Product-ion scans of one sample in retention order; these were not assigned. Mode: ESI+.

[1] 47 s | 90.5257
> mz 88.023 | rel_int 100
> mz 90.526 | rel_int 61
> mz 88.524 | rel_int 60
> mz 79.018 | rel_int 49
> mz 88.147 | rel_int 38
> mz 79.358 | rel_int 20
> mz 79.725 | rel_int 19
> mz 76.473 | rel_int 5
> mz 88.367 | rel_int 5

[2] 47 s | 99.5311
> mz 87.004 | rel_int 100

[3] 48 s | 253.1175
> mz 253.120 | rel_int 100
> mz 235.103 | rel_int 22
> mz 235.070 | rel_int 20
> mz 139.050 | rel_int 13
> mz 177.062 | rel_int 9
> mz 121.040 | rel_int 8
> mz 190.060 | rel_int 8
> mz 166.085 | rel_int 7
> mz 183.013 | rel_int 7
> mz 198.122 | rel_int 7
> mz 145.086 | rel_int 7
> mz 211.138 | rel_int 7
> mz 231.076 | rel_int 7
> mz 236.068 | rel_int 7
> mz 116.067 | rel_int 7
> mz 127.070 | rel_int 7
> mz 130.153 | rel_int 7
> mz 132.012 | rel_int 7
> mz 155.078 | rel_int 7
> mz 146.998 | rel_int 6
> mz 202.060 | rel_int 6
> mz 243.100 | rel_int 6
> mz 209.077 | rel_int 6
> mz 222.060 | rel_int 6
> mz 106.035 | rel_int 6
> mz 170.191 | rel_int 6
> mz 204.031 | rel_int 6
> mz 237.074 | rel_int 6

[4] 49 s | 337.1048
> mz 337.105 | rel_int 100
> mz 166.087 | rel_int 34
> mz 188.073 | rel_int 21
> mz 205.101 | rel_int 17
> mz 335.176 | rel_int 11
> mz 275.160 | rel_int 10
> mz 120.079 | rel_int 10
> mz 181.079 | rel_int 9
> mz 215.024 | rel_int 9
> mz 140.070 | rel_int 8
> mz 139.050 | rel_int 8
> mz 243.131 | rel_int 8
> mz 157.086 | rel_int 8
> mz 313.098 | rel_int 8
> mz 249.063 | rel_int 8
> mz 146.057 | rel_int 8
> mz 189.074 | rel_int 8
> mz 321.138 | rel_int 8
> mz 179.070 | rel_int 8
> mz 127.084 | rel_int 7
> mz 204.122 | rel_int 7
> mz 136.872 | rel_int 7
> mz 260.048 | rel_int 7
> mz 185.023 | rel_int 7
> mz 165.196 | rel_int 7
> mz 106.047 | rel_int 7
> mz 229.044 | rel_int 7
> mz 149.057 | rel_int 7

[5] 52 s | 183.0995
> mz 183.099 | rel_int 100
> mz 159.968 | rel_int 12
> mz 136.074 | rel_int 11
> mz 165.054 | rel_int 10
> mz 97.972 | rel_int 10
> mz 93.069 | rel_int 9
> mz 123.043 | rel_int 7
> mz 165.092 | rel_int 7
> mz 117.004 | rel_int 6
> mz 170.030 | rel_int 5
> mz 107.086 | rel_int 5
> mz 150.025 | rel_int 5
> mz 160.042 | rel_int 5
> mz 168.073 | rel_int 5
> mz 137.062 | rel_int 5
> mz 113.963 | rel_int 5
> mz 167.104 | rel_int 5
> mz 139.032 | rel_int 5
> mz 111.046 | rel_int 5
> mz 138.093 | rel_int 5
> mz 86.096 | rel_int 4
> mz 119.048 | rel_int 4
> mz 139.116 | rel_int 4
> mz 143.008 | rel_int 4
> mz 99.046 | rel_int 4
> mz 87.043 | rel_int 4
> mz 141.978 | rel_int 4
> mz 149.091 | rel_int 4

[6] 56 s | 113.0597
> mz 113.058 | rel_int 100
> mz 85.065 | rel_int 24
> mz 95.048 | rel_int 24
> mz 95.014 | rel_int 13
> mz 75.047 | rel_int 9

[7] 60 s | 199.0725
> mz 138.133 | rel_int 100
> mz 181.084 | rel_int 88
> mz 135.081 | rel_int 78
> mz 105.035 | rel_int 71
> mz 159.969 | rel_int 56
> mz 157.090 | rel_int 50
> mz 76.911 | rel_int 49
> mz 109.045 | rel_int 48
> mz 181.122 | rel_int 48
> mz 175.987 | rel_int 47
> mz 164.074 | rel_int 46
> mz 187.087 | rel_int 46
> mz 125.066 | rel_int 45
> mz 158.056 | rel_int 45
> mz 151.027 | rel_int 44
> mz 181.053 | rel_int 44
> mz 179.065 | rel_int 43
> mz 195.064 | rel_int 42
> mz 187.046 | rel_int 42
> mz 189.066 | rel_int 40
> mz 126.097 | rel_int 39
> mz 139.079 | rel_int 39
> mz 93.069 | rel_int 38
> mz 159.062 | rel_int 37
> mz 110.935 | rel_int 37
> mz 174.997 | rel_int 37
> mz 109.075 | rel_int 36
> mz 183.105 | rel_int 36

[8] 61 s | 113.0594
> mz 95.049 | rel_int 100
> mz 113.062 | rel_int 100
> mz 85.067 | rel_int 38
> mz 88.023 | rel_int 31
> mz 95.006 | rel_int 30
> mz 96.079 | rel_int 29

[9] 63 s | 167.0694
> mz 120.081 | rel_int 100
> mz 167.070 | rel_int 73
> mz 125.987 | rel_int 52
> mz 152.041 | rel_int 36
> mz 105.038 | rel_int 33
> mz 97.996 | rel_int 28
> mz 149.017 | rel_int 27
> mz 145.053 | rel_int 26
> mz 146.067 | rel_int 26
> mz 100.991 | rel_int 25
> mz 123.048 | rel_int 25
> mz 138.068 | rel_int 25
> mz 105.012 | rel_int 24
> mz 124.083 | rel_int 23
> mz 118.043 | rel_int 22
> mz 124.123 | rel_int 21
> mz 100.032 | rel_int 21
> mz 121.087 | rel_int 20
> mz 157.072 | rel_int 20
> mz 135.047 | rel_int 18
> mz 138.093 | rel_int 18
> mz 156.050 | rel_int 18
> mz 136.022 | rel_int 18
> mz 144.001 | rel_int 17
> mz 149.057 | rel_int 17
> mz 149.098 | rel_int 17
> mz 149.966 | rel_int 17
> mz 127.885 | rel_int 16

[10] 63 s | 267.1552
> mz 267.158 | rel_int 100
> mz 209.075 | rel_int 38
> mz 249.149 | rel_int 33
> mz 121.107 | rel_int 20
> mz 174.989 | rel_int 19
> mz 210.082 | rel_int 19
> mz 251.039 | rel_int 18
> mz 180.090 | rel_int 17
> mz 171.063 | rel_int 17
> mz 227.269 | rel_int 17
> mz 111.081 | rel_int 16
> mz 210.117 | rel_int 16
> mz 259.062 | rel_int 16
> mz 139.051 | rel_int 16
> mz 224.172 | rel_int 16
> mz 115.077 | rel_int 16
> mz 172.100 | rel_int 16
> mz 203.020 | rel_int 15
> mz 245.042 | rel_int 15
> mz 250.147 | rel_int 15
> mz 199.064 | rel_int 14
> mz 207.061 | rel_int 14
> mz 209.029 | rel_int 14
> mz 209.115 | rel_int 14
> mz 211.054 | rel_int 14
> mz 137.079 | rel_int 14
> mz 225.054 | rel_int 14
> mz 231.055 | rel_int 14

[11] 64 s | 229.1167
> mz 149.059 | rel_int 100
> mz 229.121 | rel_int 79
> mz 105.032 | rel_int 41
> mz 169.082 | rel_int 41
> mz 118.087 | rel_int 40
> mz 150.061 | rel_int 35
> mz 207.072 | rel_int 33
> mz 183.107 | rel_int 26
> mz 116.068 | rel_int 26
> mz 212.104 | rel_int 25
> mz 211.093 | rel_int 24
> mz 184.075 | rel_int 21
> mz 205.086 | rel_int 21
> mz 201.097 | rel_int 20
> mz 151.034 | rel_int 19
> mz 165.066 | rel_int 19
> mz 193.991 | rel_int 19
> mz 212.063 | rel_int 19
> mz 166.089 | rel_int 19
> mz 168.125 | rel_int 18
> mz 195.092 | rel_int 18
> mz 100.036 | rel_int 18
> mz 216.046 | rel_int 18
> mz 99.982 | rel_int 17
> mz 150.098 | rel_int 17
> mz 186.109 | rel_int 17
> mz 99.042 | rel_int 17
> mz 171.035 | rel_int 17

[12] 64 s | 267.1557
> mz 267.156 | rel_int 100
> mz 201.093 | rel_int 19
> mz 251.043 | rel_int 19
> mz 207.141 | rel_int 17
> mz 196.065 | rel_int 15
> mz 229.125 | rel_int 15
> mz 109.101 | rel_int 15
> mz 166.056 | rel_int 15
> mz 168.069 | rel_int 15
> mz 171.081 | rel_int 15
> mz 154.079 | rel_int 15
> mz 179.002 | rel_int 15
> mz 208.067 | rel_int 15
> mz 140.056 | rel_int 14
> mz 106.051 | rel_int 14
> mz 195.103 | rel_int 14
> mz 223.057 | rel_int 14
> mz 237.164 | rel_int 14
> mz 139.055 | rel_int 14
> mz 195.081 | rel_int 13
> mz 205.081 | rel_int 13
> mz 132.103 | rel_int 13
> mz 204.006 | rel_int 13
> mz 119.056 | rel_int 13
> mz 225.262 | rel_int 12
> mz 249.092 | rel_int 12
> mz 175.215 | rel_int 12
> mz 137.065 | rel_int 12

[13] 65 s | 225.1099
> mz 225.112 | rel_int 100
> mz 183.097 | rel_int 45
> mz 127.114 | rel_int 36
> mz 168.070 | rel_int 34
> mz 139.072 | rel_int 33
> mz 105.031 | rel_int 32
> mz 197.078 | rel_int 32
> mz 151.079 | rel_int 30
> mz 188.067 | rel_int 30
> mz 153.050 | rel_int 29
> mz 163.023 | rel_int 29
> mz 185.081 | rel_int 29
> mz 95.084 | rel_int 29
> mz 120.087 | rel_int 27
> mz 121.067 | rel_int 27
> mz 164.076 | rel_int 27
> mz 180.085 | rel_int 26
> mz 205.063 | rel_int 26
> mz 107.082 | rel_int 26
> mz 115.070 | rel_int 26
> mz 193.051 | rel_int 26
> mz 201.004 | rel_int 26
> mz 165.061 | rel_int 25
> mz 207.103 | rel_int 25
> mz 215.059 | rel_int 25
> mz 119.089 | rel_int 24
> mz 159.969 | rel_int 24
> mz 161.908 | rel_int 24

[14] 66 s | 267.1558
> mz 267.156 | rel_int 100
> mz 132.099 | rel_int 25
> mz 214.060 | rel_int 22
> mz 223.101 | rel_int 21
> mz 205.074 | rel_int 20
> mz 249.082 | rel_int 20
> mz 110.069 | rel_int 19
> mz 112.028 | rel_int 19
> mz 142.105 | rel_int 19
> mz 151.078 | rel_int 19
> mz 106.050 | rel_int 19
> mz 163.003 | rel_int 19
> mz 175.041 | rel_int 18
> mz 231.079 | rel_int 18
> mz 249.130 | rel_int 18
> mz 181.047 | rel_int 18
> mz 199.072 | rel_int 18
> mz 99.078 | rel_int 18
> mz 125.097 | rel_int 18
> mz 107.088 | rel_int 17
> mz 177.091 | rel_int 17
> mz 198.080 | rel_int 17
> mz 220.118 | rel_int 17
> mz 248.060 | rel_int 17
> mz 179.030 | rel_int 17
> mz 132.117 | rel_int 17
> mz 115.088 | rel_int 17
> mz 121.041 | rel_int 17

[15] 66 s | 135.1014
> mz 117.093 | rel_int 100
> mz 89.058 | rel_int 74
> mz 135.104 | rel_int 70
> mz 124.033 | rel_int 48
> mz 97.993 | rel_int 47
> mz 114.043 | rel_int 45
> mz 118.032 | rel_int 37
> mz 80.943 | rel_int 37
> mz 111.029 | rel_int 30
> mz 116.077 | rel_int 28
> mz 125.001 | rel_int 28
> mz 88.040 | rel_int 27
> mz 113.962 | rel_int 22

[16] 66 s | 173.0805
> mz 154.099 | rel_int 100
> mz 173.077 | rel_int 91
> mz 154.082 | rel_int 86
> mz 95.086 | rel_int 83
> mz 158.061 | rel_int 73
> mz 150.034 | rel_int 71
> mz 168.009 | rel_int 71
> mz 155.105 | rel_int 69
> mz 165.071 | rel_int 69
> mz 131.050 | rel_int 68
> mz 129.109 | rel_int 67
> mz 152.059 | rel_int 66
> mz 115.079 | rel_int 63
> mz 153.052 | rel_int 63
> mz 99.082 | rel_int 58
> mz 119.085 | rel_int 58
> mz 144.063 | rel_int 58
> mz 150.068 | rel_int 58
> mz 164.074 | rel_int 57
> mz 163.094 | rel_int 56
> mz 171.055 | rel_int 56
> mz 111.043 | rel_int 54
> mz 156.107 | rel_int 54
> mz 125.088 | rel_int 53
> mz 93.070 | rel_int 52
> mz 154.972 | rel_int 51
> mz 161.080 | rel_int 51
> mz 97.068 | rel_int 50

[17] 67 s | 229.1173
> mz 229.121 | rel_int 100
> mz 149.062 | rel_int 94
> mz 167.070 | rel_int 64
> mz 183.109 | rel_int 62
> mz 86.096 | rel_int 60
> mz 169.083 | rel_int 52
> mz 211.101 | rel_int 38
> mz 182.127 | rel_int 36
> mz 197.077 | rel_int 36
> mz 114.089 | rel_int 35
> mz 169.122 | rel_int 35
> mz 131.075 | rel_int 35
> mz 165.071 | rel_int 34
> mz 209.158 | rel_int 33
> mz 114.065 | rel_int 33
> mz 136.089 | rel_int 33
> mz 211.021 | rel_int 33
> mz 197.016 | rel_int 32
> mz 208.072 | rel_int 32
> mz 169.051 | rel_int 31
> mz 219.057 | rel_int 31
> mz 151.074 | rel_int 30
> mz 168.943 | rel_int 30
> mz 143.072 | rel_int 30
> mz 190.062 | rel_int 29
> mz 124.992 | rel_int 29
> mz 159.125 | rel_int 29
> mz 183.011 | rel_int 29

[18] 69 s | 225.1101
> mz 225.108 | rel_int 100
> mz 167.068 | rel_int 43
> mz 218.078 | rel_int 40
> mz 109.064 | rel_int 39
> mz 180.091 | rel_int 39
> mz 197.912 | rel_int 38
> mz 182.076 | rel_int 37
> mz 90.064 | rel_int 37
> mz 181.042 | rel_int 36
> mz 87.043 | rel_int 35
> mz 207.135 | rel_int 34
> mz 187.065 | rel_int 34
> mz 132.079 | rel_int 33
> mz 82.027 | rel_int 33
> mz 133.102 | rel_int 33
> mz 115.075 | rel_int 32
> mz 121.021 | rel_int 32
> mz 122.991 | rel_int 32
> mz 157.048 | rel_int 32
> mz 161.062 | rel_int 32
> mz 137.095 | rel_int 32
> mz 208.061 | rel_int 32
> mz 105.071 | rel_int 31
> mz 130.087 | rel_int 30
> mz 139.043 | rel_int 30
> mz 170.025 | rel_int 30
> mz 95.027 | rel_int 30
> mz 153.069 | rel_int 29

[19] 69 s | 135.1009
> mz 117.089 | rel_int 100
> mz 135.097 | rel_int 51
> mz 99.080 | rel_int 46
> mz 88.023 | rel_int 46
> mz 107.084 | rel_int 43
> mz 89.063 | rel_int 38
> mz 125.028 | rel_int 38
> mz 110.069 | rel_int 35
> mz 94.065 | rel_int 32
> mz 97.990 | rel_int 28
> mz 133.031 | rel_int 25
> mz 116.077 | rel_int 23
> mz 126.046 | rel_int 12

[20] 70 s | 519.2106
> mz 188.070 | rel_int 100
> mz 205.097 | rel_int 97
> mz 337.108 | rel_int 36
> mz 223.065 | rel_int 29
> mz 218.017 | rel_int 18
> mz 220.109 | rel_int 18
> mz 188.132 | rel_int 17
> mz 189.078 | rel_int 17
> mz 181.053 | rel_int 17
> mz 368.988 | rel_int 17
> mz 229.092 | rel_int 16
> mz 428.140 | rel_int 16
> mz 159.092 | rel_int 16
> mz 281.152 | rel_int 16
> mz 144.077 | rel_int 16
> mz 361.157 | rel_int 15
> mz 508.004 | rel_int 15
> mz 196.068 | rel_int 15
> mz 236.038 | rel_int 15
> mz 280.139 | rel_int 15
> mz 365.144 | rel_int 15
> mz 345.120 | rel_int 15
> mz 101.061 | rel_int 14
> mz 111.041 | rel_int 14
> mz 123.042 | rel_int 14
> mz 143.107 | rel_int 14
> mz 216.040 | rel_int 14
> mz 294.082 | rel_int 14

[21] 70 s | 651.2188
> mz 337.105 | rel_int 100
> mz 338.104 | rel_int 22
> mz 336.112 | rel_int 11
> mz 491.070 | rel_int 10
> mz 480.144 | rel_int 9
> mz 506.133 | rel_int 9
> mz 238.955 | rel_int 9
> mz 370.988 | rel_int 8
> mz 330.031 | rel_int 8
> mz 166.092 | rel_int 8
> mz 454.068 | rel_int 8
> mz 403.154 | rel_int 8
> mz 273.063 | rel_int 8
> mz 199.100 | rel_int 8
> mz 204.062 | rel_int 8
> mz 434.134 | rel_int 7
> mz 268.017 | rel_int 7
> mz 349.091 | rel_int 7
> mz 490.216 | rel_int 7
> mz 274.923 | rel_int 7
> mz 359.381 | rel_int 7
> mz 414.036 | rel_int 7
> mz 285.072 | rel_int 7
> mz 590.271 | rel_int 7
> mz 493.077 | rel_int 6
> mz 130.046 | rel_int 6
> mz 321.045 | rel_int 6
> mz 341.051 | rel_int 6

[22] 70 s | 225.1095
> mz 225.111 | rel_int 100
> mz 121.087 | rel_int 43
> mz 123.084 | rel_int 34
> mz 97.066 | rel_int 33
> mz 165.071 | rel_int 33
> mz 217.116 | rel_int 30
> mz 208.107 | rel_int 29
> mz 167.083 | rel_int 29
> mz 207.143 | rel_int 29
> mz 199.061 | rel_int 28
> mz 146.096 | rel_int 27
> mz 155.981 | rel_int 27
> mz 95.086 | rel_int 26
> mz 162.086 | rel_int 25
> mz 113.962 | rel_int 25
> mz 116.964 | rel_int 25
> mz 171.037 | rel_int 25
> mz 217.081 | rel_int 25
> mz 103.045 | rel_int 24
> mz 167.103 | rel_int 24
> mz 185.077 | rel_int 24
> mz 117.065 | rel_int 23
> mz 167.151 | rel_int 23
> mz 101.059 | rel_int 23
> mz 109.065 | rel_int 23
> mz 139.036 | rel_int 23
> mz 151.059 | rel_int 23
> mz 171.087 | rel_int 22

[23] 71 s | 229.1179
> mz 229.117 | rel_int 100
> mz 149.059 | rel_int 70
> mz 211.095 | rel_int 62
> mz 150.061 | rel_int 46
> mz 100.080 | rel_int 44
> mz 173.069 | rel_int 42
> mz 103.013 | rel_int 38
> mz 213.098 | rel_int 38
> mz 161.072 | rel_int 37
> mz 152.065 | rel_int 36
> mz 210.913 | rel_int 35
> mz 153.093 | rel_int 34
> mz 205.015 | rel_int 33
> mz 86.092 | rel_int 31
> mz 99.046 | rel_int 31
> mz 159.070 | rel_int 31
> mz 184.004 | rel_int 31
> mz 194.127 | rel_int 30
> mz 83.086 | rel_int 29
> mz 114.091 | rel_int 29
> mz 142.006 | rel_int 29
> mz 167.077 | rel_int 29
> mz 180.083 | rel_int 29
> mz 109.062 | rel_int 28
> mz 129.050 | rel_int 28
> mz 105.034 | rel_int 28
> mz 109.045 | rel_int 28
> mz 184.115 | rel_int 28

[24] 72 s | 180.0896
> mz 171.085 | rel_int 100
> mz 159.090 | rel_int 54
> mz 180.092 | rel_int 52
> mz 118.049 | rel_int 43
> mz 125.094 | rel_int 43
> mz 162.077 | rel_int 41
> mz 114.043 | rel_int 41
> mz 171.032 | rel_int 39
> mz 160.052 | rel_int 38
> mz 124.051 | rel_int 38
> mz 167.082 | rel_int 38
> mz 115.004 | rel_int 37
> mz 143.107 | rel_int 37
> mz 159.065 | rel_int 36
> mz 168.088 | rel_int 36
> mz 170.076 | rel_int 35
> mz 169.056 | rel_int 34
> mz 174.047 | rel_int 34
> mz 121.067 | rel_int 33
> mz 140.965 | rel_int 33
> mz 172.074 | rel_int 32
> mz 127.100 | rel_int 31
> mz 157.015 | rel_int 31
> mz 95.047 | rel_int 31
> mz 111.974 | rel_int 31
> mz 142.979 | rel_int 31
> mz 109.023 | rel_int 30
> mz 157.971 | rel_int 29

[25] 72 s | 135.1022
> mz 135.103 | rel_int 100
> mz 133.053 | rel_int 81
> mz 127.071 | rel_int 79
> mz 125.032 | rel_int 71
> mz 97.992 | rel_int 60
> mz 124.045 | rel_int 55
> mz 89.056 | rel_int 52
> mz 88.038 | rel_int 50
> mz 116.002 | rel_int 44
> mz 117.078 | rel_int 44
> mz 117.097 | rel_int 44
> mz 131.836 | rel_int 19

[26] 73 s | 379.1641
> mz 205.099 | rel_int 100
> mz 188.068 | rel_int 76
> mz 219.058 | rel_int 58
> mz 170.058 | rel_int 38
> mz 183.101 | rel_int 34
> mz 206.097 | rel_int 29
> mz 220.056 | rel_int 28
> mz 333.163 | rel_int 27
> mz 143.105 | rel_int 26
> mz 191.061 | rel_int 26
> mz 377.111 | rel_int 23
> mz 237.065 | rel_int 23
> mz 253.156 | rel_int 22
> mz 295.089 | rel_int 21
> mz 246.079 | rel_int 21
> mz 367.188 | rel_int 20
> mz 141.091 | rel_int 20
> mz 144.997 | rel_int 20
> mz 207.047 | rel_int 20
> mz 153.050 | rel_int 19
> mz 377.318 | rel_int 19
> mz 219.216 | rel_int 19
> mz 227.059 | rel_int 19
> mz 235.095 | rel_int 19
> mz 267.133 | rel_int 19
> mz 232.063 | rel_int 19
> mz 133.095 | rel_int 18
> mz 160.989 | rel_int 18

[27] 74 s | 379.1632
> mz 188.069 | rel_int 100
> mz 219.057 | rel_int 96
> mz 205.096 | rel_int 66
> mz 221.086 | rel_int 46
> mz 183.099 | rel_int 46
> mz 237.064 | rel_int 39
> mz 181.055 | rel_int 33
> mz 227.066 | rel_int 33
> mz 176.116 | rel_int 31
> mz 209.063 | rel_int 31
> mz 273.090 | rel_int 31
> mz 234.075 | rel_int 30
> mz 189.078 | rel_int 29
> mz 171.035 | rel_int 29
> mz 278.097 | rel_int 28
> mz 216.055 | rel_int 28
> mz 134.102 | rel_int 27
> mz 245.084 | rel_int 27
> mz 153.052 | rel_int 27
> mz 195.073 | rel_int 27
> mz 166.056 | rel_int 26
> mz 355.200 | rel_int 26
> mz 203.030 | rel_int 26
> mz 159.091 | rel_int 25
> mz 146.058 | rel_int 25
> mz 236.104 | rel_int 24
> mz 197.052 | rel_int 24
> mz 205.047 | rel_int 24

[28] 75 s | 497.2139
> mz 337.104 | rel_int 100
> mz 337.139 | rel_int 20
> mz 205.094 | rel_int 19
> mz 185.083 | rel_int 14
> mz 175.055 | rel_int 14
> mz 323.340 | rel_int 13
> mz 371.168 | rel_int 13
> mz 365.096 | rel_int 13
> mz 265.067 | rel_int 12
> mz 267.071 | rel_int 12
> mz 137.060 | rel_int 12
> mz 115.039 | rel_int 11
> mz 279.019 | rel_int 11
> mz 296.162 | rel_int 11
> mz 183.113 | rel_int 11
> mz 233.079 | rel_int 11
> mz 341.253 | rel_int 11
> mz 393.129 | rel_int 11
> mz 188.075 | rel_int 11
> mz 211.101 | rel_int 11
> mz 116.071 | rel_int 11
> mz 186.114 | rel_int 11
> mz 202.982 | rel_int 11
> mz 259.138 | rel_int 10
> mz 267.123 | rel_int 10
> mz 326.286 | rel_int 10
> mz 235.095 | rel_int 10
> mz 239.090 | rel_int 10

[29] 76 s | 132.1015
> mz 115.076 | rel_int 100
> mz 113.060 | rel_int 64
> mz 86.094 | rel_int 63
> mz 113.964 | rel_int 59
> mz 132.105 | rel_int 55
> mz 109.063 | rel_int 34
> mz 115.049 | rel_int 34
> mz 91.031 | rel_int 32
> mz 97.067 | rel_int 30
> mz 116.062 | rel_int 16
> mz 114.045 | rel_int 4

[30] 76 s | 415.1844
> mz 188.070 | rel_int 100
> mz 205.098 | rel_int 64
> mz 233.080 | rel_int 25
> mz 189.076 | rel_int 23
> mz 180.073 | rel_int 21
> mz 255.067 | rel_int 20
> mz 212.098 | rel_int 19
> mz 142.023 | rel_int 19
> mz 235.019 | rel_int 18
> mz 116.075 | rel_int 17
> mz 195.020 | rel_int 17
> mz 182.072 | rel_int 16
> mz 177.997 | rel_int 16
> mz 163.862 | rel_int 15
> mz 206.141 | rel_int 15
> mz 327.163 | rel_int 15
> mz 350.095 | rel_int 15
> mz 118.087 | rel_int 14
> mz 146.062 | rel_int 14
> mz 335.126 | rel_int 14
> mz 88.072 | rel_int 14
> mz 101.059 | rel_int 14
> mz 303.076 | rel_int 14
> mz 159.115 | rel_int 14
> mz 183.145 | rel_int 13
> mz 229.122 | rel_int 13
> mz 337.109 | rel_int 13
> mz 149.062 | rel_int 13

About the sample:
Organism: Homo sapiens
MS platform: maXis (Bruker Daltonics maXis series)
Preparation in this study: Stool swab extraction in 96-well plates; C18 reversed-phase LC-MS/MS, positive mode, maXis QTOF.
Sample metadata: material: human stool
Title: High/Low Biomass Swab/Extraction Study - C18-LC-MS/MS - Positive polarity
